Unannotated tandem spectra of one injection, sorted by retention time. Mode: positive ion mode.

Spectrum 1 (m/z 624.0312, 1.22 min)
Mz 624.0322 Int 2, Mz 622.0284 Int 100, Mz 558.0146 Int 3, Mz 540.0057 Int 10, Mz 477.9897 Int 4, Mz 475.9911 Int 2, Mz 455.9842 Int 2, Mz 415.9692 Int 1, Mz 413.9753 Int 2, Mz 393.9694 Int 3, Mz 331.9520 Int 2, Mz 290.9257 Int 1

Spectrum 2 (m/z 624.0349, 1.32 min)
Mz 624.0322 Int 3, Mz 622.0287 Int 100, Mz 558.0174 Int 3, Mz 540.0057 Int 12, Mz 477.9872 Int 3, Mz 475.9918 Int 2, Mz 455.9859 Int 2, Mz 415.9717 Int 3, Mz 413.9723 Int 2, Mz 393.9691 Int 3, Mz 351.9617 Int 1, Mz 331.9529 Int 1, Mz 289.9424 Int 1

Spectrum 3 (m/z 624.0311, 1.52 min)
Mz 624.0292 Int 3, Mz 622.0291 Int 100, Mz 558.0184 Int 3, Mz 540.0049 Int 11, Mz 477.9901 Int 4, Mz 475.9930 Int 2, Mz 457.9789 Int 2, Mz 455.9856 Int 2, Mz 413.9750 Int 2, Mz 393.9684 Int 2, Mz 331.9570 Int 1, Mz 289.9437 Int 2

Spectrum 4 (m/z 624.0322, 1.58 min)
Mz 624.0325 Int 3, Mz 622.0284 Int 100, Mz 558.0153 Int 3, Mz 541.0062 Int 1, Mz 540.0057 Int 11, Mz 477.9876 Int 4, Mz 475.9955 Int 3, Mz 455.9883 Int 2, Mz 415.9717 Int 2, Mz 413.9753 Int 2, Mz 393.9688 Int 3, Mz 331.9521 Int 2

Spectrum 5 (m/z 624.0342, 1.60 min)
Mz 624.0317 Int 2, Mz 622.0285 Int 100, Mz 558.0154 Int 3, Mz 540.0046 Int 11, Mz 477.9896 Int 4, Mz 475.9921 Int 2, Mz 455.9880 Int 2, Mz 415.9708 Int 1, Mz 413.9760 Int 2, Mz 393.9705 Int 3, Mz 351.9589 Int 1, Mz 329.9583 Int 1

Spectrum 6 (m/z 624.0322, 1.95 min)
Mz 624.0352 Int 3, Mz 622.0286 Int 100, Mz 558.0154 Int 4, Mz 540.0050 Int 10, Mz 477.9871 Int 3, Mz 475.9914 Int 3, Mz 457.9828 Int 1, Mz 455.9873 Int 2, Mz 413.9758 Int 1, Mz 393.9696 Int 3, Mz 351.9572 Int 1, Mz 331.9532 Int 2

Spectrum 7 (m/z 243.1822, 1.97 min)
Mz 243.1829 Int 8, Mz 241.1038 Int 1, Mz 240.1398 Int 2, Mz 231.9922 Int 2, Mz 207.1521 Int 4, Mz 202.0833 Int 2, Mz 193.1362 Int 2, Mz 184.1708 Int 2, Mz 178.9508 Int 2, Mz 171.1389 Int 2, Mz 167.9556 Int 2, Mz 159.9719 Int 6, Mz 157.0289 Int 2, Mz 156.0145 Int 2, Mz 143.9973 Int 6, Mz 141.9585 Int 3, Mz 139.0719 Int 2, Mz 132.0997 Int 2, Mz 129.1061 Int 2, Mz 128.1059 Int 10, Mz 124.1217 Int 2, Mz 123.1153 Int 40, Mz 119.0330 Int 2, Mz 115.9781 Int 16, Mz 114.9837 Int 7, Mz 111.9668 Int 2, Mz 107.0825 Int 2, Mz 102.0901 Int 100, Mz 97.9694 Int 2, Mz 96.9383 Int 2, Mz 84.9582 Int 8, Mz 84.0808 Int 14, Mz 81.0686 Int 8, Mz 67.0513 Int 4

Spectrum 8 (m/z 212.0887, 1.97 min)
Mz 196.0634 Int 44, Mz 183.0903 Int 35, Mz 169.0698 Int 26, Mz 168.0677 Int 100, Mz 149.8801 Int 6, Mz 138.9253 Int 6, Mz 131.0576 Int 5, Mz 125.9363 Int 6, Mz 105.0301 Int 6, Mz 90.9029 Int 15, Mz 84.9584 Int 20

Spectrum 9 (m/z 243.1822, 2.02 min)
Mz 207.9842 Int 4, Mz 184.1699 Int 9, Mz 183.0213 Int 5, Mz 177.9770 Int 6, Mz 161.0127 Int 5, Mz 159.9739 Int 12, Mz 158.9720 Int 6, Mz 146.9747 Int 5, Mz 145.9287 Int 9, Mz 143.9964 Int 25, Mz 143.0017 Int 10, Mz 141.9698 Int 8, Mz 138.9626 Int 4, Mz 132.1034 Int 5, Mz 128.9826 Int 15, Mz 124.1201 Int 10, Mz 123.1170 Int 45, Mz 115.9787 Int 48, Mz 102.0898 Int 100, Mz 97.9897 Int 11, Mz 84.9586 Int 21

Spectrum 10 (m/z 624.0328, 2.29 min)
Mz 622.0285 Int 100, Mz 558.0134 Int 3, Mz 540.0052 Int 10, Mz 477.9873 Int 4, Mz 475.9912 Int 2, Mz 455.9861 Int 2, Mz 415.9696 Int 1, Mz 413.9755 Int 1, Mz 393.9724 Int 2, Mz 351.9604 Int 1, Mz 331.9532 Int 1, Mz 269.9356 Int 1

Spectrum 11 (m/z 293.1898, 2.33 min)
Mz 284.1840 Int 4, Mz 257.2485 Int 4, Mz 254.1636 Int 2, Mz 247.1185 Int 2, Mz 236.0545 Int 3, Mz 228.1194 Int 3, Mz 219.9482 Int 4, Mz 206.1466 Int 5, Mz 205.0977 Int 2, Mz 203.1096 Int 8, Mz 202.1069 Int 100, Mz 193.1384 Int 43, Mz 184.1717 Int 6, Mz 176.1589 Int 3, Mz 171.1532 Int 2, Mz 165.0973 Int 3, Mz 145.0496 Int 14, Mz 137.9659 Int 3, Mz 128.9827 Int 3, Mz 123.1147 Int 35, Mz 103.0727 Int 3, Mz 102.0908 Int 32, Mz 101.0251 Int 4, Mz 81.0679 Int 10

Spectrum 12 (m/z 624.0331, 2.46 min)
Mz 624.0339 Int 2, Mz 622.0291 Int 100, Mz 558.0135 Int 3, Mz 541.0087 Int 2, Mz 540.0056 Int 11, Mz 477.9888 Int 4, Mz 475.9937 Int 3, Mz 455.9879 Int 3, Mz 413.9793 Int 1, Mz 393.9713 Int 2, Mz 351.9574 Int 1, Mz 331.9506 Int 1

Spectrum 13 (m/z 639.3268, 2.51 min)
Mz 639.3307 Int 41, Mz 622.0337 Int 7, Mz 612.3149 Int 8, Mz 602.0310 Int 14, Mz 597.0528 Int 8, Mz 574.4943 Int 10, Mz 569.1754 Int 9, Mz 555.2861 Int 9, Mz 553.7999 Int 6, Mz 540.2659 Int 6, Mz 538.2518 Int 7, Mz 525.9850 Int 8, Mz 507.4991 Int 9, Mz 497.7635 Int 57, Mz 496.7620 Int 100, Mz 490.1699 Int 7, Mz 484.7895 Int 8, Mz 474.2069 Int 8, Mz 461.9501 Int 8, Mz 412.7326 Int 9, Mz 411.7252 Int 27, Mz 400.1876 Int 7, Mz 376.6604 Int 9, Mz 355.2248 Int 7, Mz 314.1697 Int 8, Mz 296.9618 Int 9, Mz 286.1441 Int 14, Mz 285.1082 Int 7, Mz 273.1373 Int 7, Mz 258.1382 Int 16, Mz 230.8972 Int 7, Mz 226.1192 Int 7, Mz 211.1452 Int 8, Mz 194.0527 Int 8, Mz 173.0511 Int 8, Mz 145.0646 Int 9

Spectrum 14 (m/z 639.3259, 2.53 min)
Mz 639.3256 Int 35, Mz 634.2961 Int 4, Mz 629.2354 Int 5, Mz 612.3079 Int 21, Mz 600.6973 Int 4, Mz 599.4053 Int 4, Mz 553.3079 Int 8, Mz 536.1826 Int 4, Mz 522.8600 Int 6, Mz 518.1546 Int 5, Mz 508.4360 Int 5, Mz 497.2641 Int 57, Mz 496.7602 Int 100, Mz 481.1782 Int 3, Mz 470.5226 Int 4, Mz 464.1279 Int 4, Mz 449.1423 Int 4, Mz 438.2376 Int 5, Mz 437.8608 Int 4, Mz 435.0623 Int 4, Mz 411.7288 Int 27, Mz 399.1906 Int 6, Mz 396.8344 Int 4, Mz 383.2121 Int 3, Mz 380.2495 Int 3, Mz 371.1978 Int 5, Mz 343.1298 Int 8, Mz 325.1519 Int 5, Mz 286.1414 Int 10, Mz 268.9800 Int 5, Mz 245.1008 Int 4, Mz 211.1452 Int 4, Mz 183.1412 Int 9, Mz 155.0838 Int 4, Mz 98.9952 Int 5, Mz 86.0971 Int 11

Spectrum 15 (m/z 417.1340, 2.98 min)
Mz 417.1345 Int 25, Mz 404.1014 Int 1, Mz 377.1794 Int 1, Mz 328.0336 Int 1, Mz 308.1384 Int 2, Mz 296.1957 Int 2, Mz 287.9084 Int 1, Mz 281.1798 Int 1, Mz 279.2193 Int 1, Mz 267.0780 Int 1, Mz 251.0111 Int 1, Mz 227.8574 Int 1, Mz 223.0835 Int 5, Mz 218.9313 Int 1, Mz 214.1249 Int 1, Mz 213.0951 Int 5, Mz 212.0926 Int 54, Mz 211.0855 Int 100, Mz 210.0775 Int 7, Mz 209.0483 Int 5, Mz 208.0604 Int 7, Mz 207.0553 Int 56, Mz 206.0461 Int 23, Mz 197.0688 Int 11, Mz 196.0626 Int 2, Mz 194.0501 Int 4, Mz 182.1084 Int 1, Mz 178.0527 Int 2, Mz 150.0245 Int 1, Mz 149.0888 Int 2, Mz 129.1366 Int 1, Mz 124.0756 Int 9, Mz 107.9686 Int 1, Mz 98.0595 Int 35, Mz 95.0841 Int 1, Mz 86.0590 Int 1

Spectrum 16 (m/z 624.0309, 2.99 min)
Mz 622.0287 Int 100, Mz 558.0168 Int 3, Mz 540.0049 Int 10, Mz 477.9890 Int 4, Mz 475.9932 Int 2, Mz 455.9896 Int 2, Mz 415.9729 Int 2, Mz 413.9767 Int 1, Mz 393.9701 Int 3, Mz 331.9530 Int 1, Mz 269.9392 Int 1

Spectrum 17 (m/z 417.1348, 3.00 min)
Mz 417.1351 Int 25, Mz 308.1390 Int 2, Mz 295.1917 Int 2, Mz 294.1231 Int 1, Mz 223.0852 Int 3, Mz 213.0968 Int 4, Mz 212.0923 Int 45, Mz 211.0859 Int 100, Mz 209.0534 Int 2, Mz 207.0557 Int 60, Mz 206.0486 Int 20, Mz 197.0697 Int 11, Mz 194.0443 Int 4, Mz 182.0824 Int 1, Mz 178.0504 Int 3, Mz 124.0755 Int 6, Mz 123.0092 Int 1, Mz 99.0616 Int 2, Mz 98.0590 Int 35

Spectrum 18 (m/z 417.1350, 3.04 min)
Mz 417.1323 Int 22, Mz 403.1183 Int 2, Mz 341.2014 Int 3, Mz 319.1979 Int 3, Mz 313.0989 Int 3, Mz 298.9836 Int 2, Mz 294.1263 Int 3, Mz 275.9125 Int 2, Mz 272.1080 Int 3, Mz 263.0692 Int 3, Mz 257.9318 Int 3, Mz 249.0896 Int 3, Mz 237.0979 Int 2, Mz 223.0852 Int 2, Mz 215.0979 Int 3, Mz 213.0960 Int 6, Mz 211.0864 Int 100, Mz 210.0810 Int 9, Mz 208.0570 Int 5, Mz 207.0547 Int 66, Mz 206.0461 Int 16, Mz 199.1823 Int 3, Mz 197.0679 Int 9, Mz 182.0890 Int 2, Mz 178.0497 Int 3, Mz 158.0441 Int 3, Mz 156.0892 Int 3, Mz 153.0087 Int 3, Mz 125.0792 Int 4, Mz 124.0748 Int 8, Mz 101.0717 Int 3, Mz 98.0594 Int 43, Mz 96.0799 Int 5, Mz 86.0955 Int 3, Mz 80.0474 Int 3

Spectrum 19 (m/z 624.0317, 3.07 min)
Mz 622.0289 Int 100, Mz 558.0165 Int 4, Mz 540.0049 Int 12, Mz 477.9875 Int 5, Mz 475.9932 Int 3, Mz 457.9838 Int 1, Mz 455.9885 Int 2, Mz 415.9700 Int 2, Mz 413.9760 Int 2, Mz 393.9686 Int 3, Mz 351.9600 Int 1, Mz 269.9354 Int 1

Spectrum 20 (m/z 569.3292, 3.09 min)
Mz 567.2968 Int 5, Mz 566.5082 Int 5, Mz 563.8621 Int 6, Mz 539.7090 Int 4, Mz 510.1944 Int 5, Mz 500.7416 Int 5, Mz 479.2290 Int 4, Mz 474.7250 Int 4, Mz 472.1321 Int 5, Mz 468.2486 Int 9, Mz 455.2839 Int 5, Mz 454.2946 Int 4, Mz 448.9357 Int 3, Mz 439.7175 Int 6, Mz 436.5082 Int 5, Mz 427.1752 Int 4, Mz 423.1602 Int 4, Mz 404.7540 Int 8, Mz 390.7456 Int 5, Mz 375.0674 Int 5, Mz 331.1745 Int 4, Mz 319.2575 Int 4, Mz 298.1483 Int 5, Mz 291.1447 Int 5, Mz 284.1655 Int 4, Mz 265.1368 Int 4, Mz 231.0965 Int 100, Mz 225.0223 Int 5, Mz 197.1278 Int 3, Mz 156.0285 Int 5, Mz 127.0896 Int 5, Mz 70.0635 Int 18

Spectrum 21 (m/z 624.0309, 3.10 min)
Mz 622.0298 Int 100, Mz 558.0161 Int 3, Mz 540.0055 Int 11, Mz 477.9891 Int 4, Mz 475.9921 Int 2, Mz 455.9870 Int 2, Mz 415.9715 Int 1, Mz 413.9768 Int 2, Mz 393.9708 Int 3, Mz 351.9607 Int 1, Mz 331.9545 Int 1

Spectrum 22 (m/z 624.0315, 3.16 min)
Mz 624.0353 Int 2, Mz 622.0287 Int 100, Mz 558.0155 Int 3, Mz 541.0123 Int 1, Mz 540.0059 Int 11, Mz 477.9882 Int 3, Mz 475.9952 Int 2, Mz 455.9894 Int 2, Mz 415.9770 Int 1, Mz 413.9781 Int 1, Mz 393.9724 Int 2, Mz 373.9656 Int 1, Mz 331.9518 Int 2, Mz 289.9429 Int 1

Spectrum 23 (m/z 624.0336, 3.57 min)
Mz 624.0370 Int 3, Mz 622.0292 Int 100, Mz 558.0151 Int 4, Mz 540.0052 Int 12, Mz 477.9879 Int 4, Mz 475.9921 Int 2, Mz 455.9860 Int 2, Mz 415.9715 Int 1, Mz 413.9770 Int 2, Mz 393.9688 Int 3, Mz 331.9535 Int 1, Mz 289.9417 Int 1, Mz 269.9371 Int 1

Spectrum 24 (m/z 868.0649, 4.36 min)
Mz 822.1301 Int 5, Mz 737.1349 Int 4, Mz 694.1556 Int 5, Mz 644.0108 Int 55, Mz 621.3661 Int 6, Mz 596.0833 Int 4, Mz 584.6353 Int 5, Mz 564.0450 Int 5, Mz 558.8234 Int 5, Mz 541.0156 Int 5, Mz 513.9808 Int 5, Mz 458.9601 Int 5, Mz 412.2242 Int 6, Mz 409.9673 Int 7, Mz 397.1634 Int 5, Mz 338.9512 Int 5, Mz 287.0391 Int 5, Mz 250.7921 Int 4, Mz 248.0532 Int 21, Mz 247.0458 Int 100, Mz 213.0870 Int 4, Mz 205.1428 Int 6, Mz 130.1045 Int 5

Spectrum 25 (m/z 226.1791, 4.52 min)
Mz 207.0519 Int 20, Mz 186.0879 Int 5, Mz 184.0752 Int 23, Mz 179.0598 Int 100, Mz 159.0674 Int 12, Mz 153.0573 Int 5, Mz 150.9546 Int 6, Mz 143.9975 Int 6, Mz 137.1313 Int 5, Mz 128.9935 Int 4, Mz 126.9669 Int 3, Mz 102.0330 Int 4, Mz 97.9687 Int 9, Mz 84.9589 Int 9

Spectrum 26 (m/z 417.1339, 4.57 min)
Mz 417.1345 Int 7, Mz 412.2557 Int 2, Mz 403.1193 Int 3, Mz 373.1006 Int 3, Mz 359.0976 Int 2, Mz 339.2133 Int 3, Mz 319.1930 Int 4, Mz 294.1258 Int 2, Mz 264.1161 Int 5, Mz 255.1104 Int 2, Mz 250.1015 Int 2, Mz 236.0942 Int 3, Mz 233.0601 Int 2, Mz 223.0851 Int 5, Mz 216.9047 Int 2, Mz 212.0903 Int 27, Mz 211.0864 Int 100, Mz 210.0654 Int 3, Mz 207.0559 Int 30, Mz 197.0714 Int 9, Mz 194.0455 Int 3, Mz 182.1002 Int 2, Mz 175.0033 Int 2, Mz 166.0596 Int 2, Mz 163.0505 Int 2, Mz 152.9016 Int 2, Mz 134.0973 Int 3, Mz 124.0718 Int 4, Mz 99.0953 Int 3, Mz 98.0585 Int 17

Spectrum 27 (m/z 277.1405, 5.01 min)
Mz 277.1406 Int 18, Mz 275.2750 Int 15, Mz 274.2736 Int 100, Mz 273.1628 Int 2, Mz 256.2622 Int 4, Mz 235.1701 Int 2, Mz 220.0156 Int 1, Mz 217.0512 Int 1, Mz 214.9870 Int 1, Mz 195.9099 Int 2, Mz 173.0016 Int 1, Mz 165.0830 Int 1, Mz 161.9910 Int 3, Mz 161.0122 Int 1, Mz 155.1051 Int 1, Mz 147.0471 Int 1, Mz 139.0793 Int 1, Mz 128.0689 Int 1, Mz 106.0844 Int 4

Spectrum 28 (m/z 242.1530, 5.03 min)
Mz 242.1536 Int 34, Mz 198.0915 Int 5, Mz 187.0917 Int 1, Mz 186.0883 Int 8, Mz 185.0815 Int 35, Mz 184.0749 Int 100, Mz 183.0677 Int 2, Mz 172.0746 Int 15, Mz 169.0835 Int 2, Mz 168.0794 Int 12, Mz 159.0673 Int 36, Mz 158.0605 Int 3, Mz 145.0514 Int 3, Mz 130.0635 Int 2

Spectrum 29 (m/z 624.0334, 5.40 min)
Mz 624.0403 Int 2, Mz 622.0292 Int 100, Mz 558.0141 Int 3, Mz 540.0056 Int 11, Mz 477.9897 Int 5, Mz 475.9936 Int 2, Mz 455.9850 Int 3, Mz 415.9691 Int 1, Mz 413.9769 Int 2, Mz 393.9719 Int 2, Mz 331.9522 Int 1, Mz 289.9436 Int 1, Mz 125.9914 Int 1

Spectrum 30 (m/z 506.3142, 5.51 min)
Mz 506.3120 Int 100, Mz 492.2975 Int 7, Mz 491.2853 Int 7, Mz 489.2655 Int 3, Mz 450.2479 Int 8, Mz 449.2435 Int 15, Mz 441.2299 Int 2, Mz 408.2099 Int 2, Mz 403.2379 Int 2, Mz 368.8671 Int 2, Mz 347.2146 Int 2, Mz 327.8937 Int 2, Mz 308.9459 Int 2, Mz 295.2295 Int 9, Mz 277.2113 Int 5, Mz 251.1120 Int 4, Mz 250.1086 Int 18, Mz 238.9026 Int 2, Mz 236.0926 Int 10, Mz 222.9160 Int 2, Mz 212.0909 Int 14, Mz 210.0801 Int 24, Mz 197.0712 Int 3, Mz 182.0851 Int 5, Mz 156.8865 Int 2, Mz 150.0980 Int 2, Mz 133.0618 Int 2, Mz 86.0946 Int 4

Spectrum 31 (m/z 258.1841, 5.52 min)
Mz 258.1855 Int 65, Mz 256.1677 Int 47, Mz 210.0735 Int 5, Mz 199.0966 Int 9, Mz 198.0927 Int 4, Mz 188.0710 Int 8, Mz 184.0750 Int 80, Mz 175.0610 Int 22, Mz 172.0754 Int 52, Mz 169.0796 Int 5, Mz 168.0788 Int 15, Mz 159.0685 Int 100, Mz 151.0056 Int 4, Mz 146.1132 Int 5, Mz 143.9940 Int 15, Mz 143.0354 Int 7, Mz 132.0870 Int 4, Mz 130.0612 Int 7, Mz 118.9709 Int 4, Mz 117.9222 Int 4, Mz 97.9919 Int 17, Mz 84.9591 Int 24

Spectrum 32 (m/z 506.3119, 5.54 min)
Mz 506.3133 Int 100, Mz 504.2978 Int 3, Mz 492.2961 Int 3, Mz 491.2940 Int 6, Mz 449.2453 Int 14, Mz 435.2306 Int 3, Mz 431.2128 Int 1, Mz 393.2767 Int 1, Mz 387.1166 Int 2, Mz 377.0086 Int 1, Mz 367.0647 Int 1, Mz 335.7309 Int 1, Mz 326.2538 Int 1, Mz 321.1897 Int 2, Mz 295.2253 Int 11, Mz 290.9456 Int 1, Mz 283.8867 Int 2, Mz 277.2137 Int 5, Mz 254.8694 Int 2, Mz 250.1070 Int 4, Mz 236.0953 Int 12, Mz 212.0943 Int 9, Mz 210.0803 Int 19, Mz 197.0703 Int 4, Mz 182.0865 Int 4, Mz 164.9274 Int 2, Mz 132.9805 Int 2

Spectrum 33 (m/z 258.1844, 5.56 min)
Mz 258.1851 Int 100, Mz 256.1695 Int 12, Mz 200.1071 Int 1, Mz 198.0911 Int 2, Mz 186.0890 Int 5, Mz 185.0814 Int 11, Mz 184.0754 Int 33, Mz 175.0632 Int 1, Mz 173.0808 Int 6, Mz 172.0754 Int 37, Mz 169.0811 Int 1, Mz 168.0814 Int 4, Mz 160.0714 Int 11, Mz 159.0676 Int 91, Mz 158.0598 Int 3, Mz 145.0510 Int 2, Mz 130.0642 Int 3

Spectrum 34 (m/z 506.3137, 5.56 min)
Mz 506.3133 Int 100, Mz 504.2957 Int 4, Mz 491.2822 Int 8, Mz 449.2397 Int 17, Mz 447.0625 Int 2, Mz 435.2309 Int 2, Mz 407.2435 Int 2, Mz 403.8929 Int 2, Mz 391.9692 Int 2, Mz 389.2657 Int 2, Mz 370.9719 Int 3, Mz 348.9358 Int 3, Mz 295.2241 Int 9, Mz 286.1323 Int 3, Mz 278.0945 Int 2, Mz 276.8780 Int 2, Mz 250.1084 Int 7, Mz 242.1058 Int 2, Mz 236.0912 Int 13, Mz 212.0948 Int 14, Mz 210.0780 Int 35, Mz 208.9233 Int 3, Mz 197.0676 Int 7, Mz 193.1651 Int 3, Mz 184.0578 Int 3, Mz 177.0817 Int 2, Mz 145.0173 Int 3, Mz 135.1132 Int 2, Mz 113.0621 Int 3, Mz 80.9498 Int 4

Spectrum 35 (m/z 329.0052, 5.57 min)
Mz 326.1715 Int 6, Mz 300.1932 Int 6, Mz 271.1710 Int 6, Mz 251.0019 Int 5, Mz 232.0614 Int 5, Mz 223.0195 Int 6, Mz 213.1492 Int 9, Mz 209.1209 Int 7, Mz 204.9738 Int 5, Mz 201.0350 Int 6, Mz 190.0341 Int 5, Mz 183.0617 Int 5, Mz 173.0932 Int 5, Mz 168.8605 Int 6, Mz 159.0720 Int 11, Mz 138.0972 Int 6, Mz 130.8850 Int 5, Mz 123.0680 Int 6, Mz 111.0409 Int 6, Mz 98.9830 Int 100, Mz 80.9719 Int 14

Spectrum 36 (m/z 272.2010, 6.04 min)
Mz 272.2014 Int 100, Mz 270.1853 Int 14, Mz 200.1055 Int 1, Mz 198.0906 Int 2, Mz 187.0936 Int 1, Mz 186.0895 Int 5, Mz 185.0821 Int 13, Mz 184.0754 Int 28, Mz 174.0861 Int 1, Mz 173.0811 Int 6, Mz 172.0754 Int 30, Mz 168.0801 Int 3, Mz 160.0718 Int 8, Mz 159.0681 Int 59, Mz 158.0596 Int 2, Mz 146.0593 Int 1, Mz 145.0506 Int 1, Mz 130.0643 Int 1

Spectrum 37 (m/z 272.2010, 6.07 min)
Mz 272.2013 Int 100, Mz 270.1853 Int 11, Mz 198.0907 Int 2, Mz 187.0935 Int 1, Mz 186.0900 Int 6, Mz 185.0821 Int 12, Mz 184.0756 Int 26, Mz 173.0809 Int 7, Mz 172.0753 Int 37, Mz 168.0804 Int 4, Mz 160.0720 Int 9, Mz 159.0680 Int 80, Mz 158.0582 Int 1, Mz 145.0524 Int 1, Mz 130.0646 Int 2

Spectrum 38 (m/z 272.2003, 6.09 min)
Mz 272.2004 Int 100, Mz 270.1844 Int 18, Mz 228.1365 Int 1, Mz 198.0896 Int 3, Mz 186.0893 Int 7, Mz 184.0751 Int 33, Mz 172.0753 Int 35, Mz 168.0798 Int 3, Mz 161.0775 Int 1, Mz 160.0706 Int 7, Mz 159.0674 Int 81, Mz 158.0575 Int 3, Mz 146.0581 Int 2, Mz 145.0512 Int 2, Mz 144.0439 Int 1, Mz 130.0638 Int 2

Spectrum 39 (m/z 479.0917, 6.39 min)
Mz 479.0960 Int 100, Mz 441.2962 Int 6, Mz 435.0818 Int 7, Mz 422.1176 Int 5, Mz 405.7869 Int 6, Mz 402.0586 Int 36, Mz 390.7953 Int 6, Mz 387.1199 Int 5, Mz 365.1072 Int 5, Mz 362.8908 Int 5, Mz 352.2256 Int 5, Mz 341.2332 Int 6, Mz 330.2125 Int 6, Mz 323.2164 Int 5, Mz 322.0367 Int 5, Mz 319.1899 Int 6, Mz 317.1148 Int 5, Mz 312.0473 Int 5, Mz 307.0286 Int 6, Mz 302.0508 Int 6, Mz 296.2959 Int 37, Mz 293.0450 Int 25, Mz 266.2166 Int 7, Mz 260.0779 Int 6, Mz 252.9102 Int 6, Mz 251.1037 Int 7, Mz 248.1030 Int 7, Mz 232.1788 Int 7, Mz 228.8757 Int 6, Mz 218.9430 Int 7, Mz 209.0025 Int 6, Mz 195.0471 Int 5, Mz 191.0642 Int 5, Mz 180.9294 Int 6, Mz 134.8952 Int 8, Mz 125.0758 Int 7

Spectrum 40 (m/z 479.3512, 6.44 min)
Mz 467.2123 Int 6, Mz 422.0174 Int 6, Mz 406.1870 Int 5, Mz 402.0561 Int 16, Mz 381.1775 Int 6, Mz 366.2271 Int 6, Mz 364.2628 Int 6, Mz 360.3251 Int 5, Mz 352.2195 Int 5, Mz 327.0220 Int 5, Mz 323.2282 Int 11, Mz 321.2093 Int 13, Mz 316.1122 Int 6, Mz 312.0666 Int 5, Mz 306.1990 Int 6, Mz 296.2926 Int 100, Mz 294.0527 Int 8, Mz 293.0536 Int 5, Mz 281.0931 Int 7, Mz 268.1970 Int 8, Mz 263.0615 Int 5, Mz 249.8554 Int 5, Mz 249.1058 Int 6, Mz 218.0145 Int 6, Mz 216.8636 Int 9, Mz 210.0761 Int 9, Mz 184.0746 Int 9, Mz 165.0892 Int 7, Mz 131.9713 Int 7

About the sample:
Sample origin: Pseudomonas aeruginosa
Instrument: impact
Study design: Pseudomonas aeruginosa PAO1 was grown statically for 72 h in synthetic cystic fibrosis sputum medium (SCFM1) with or without 0.5% porcine gastric mucin. The study asks how mucin changes secondary metabolite production, including siderophores. Uninoculated medium controls and standard mixes were also run.
Medium: SCFM1 with 0.5% porcine gastric mucin
Time: 72 h
Strain: PAO1
Project: Porcine Gastric Mucin Impacts Pseudomonas aeruginosa Chemotype
Tags: mucin, porcine gastric mucin, artificial sputum medium, ASM
Repository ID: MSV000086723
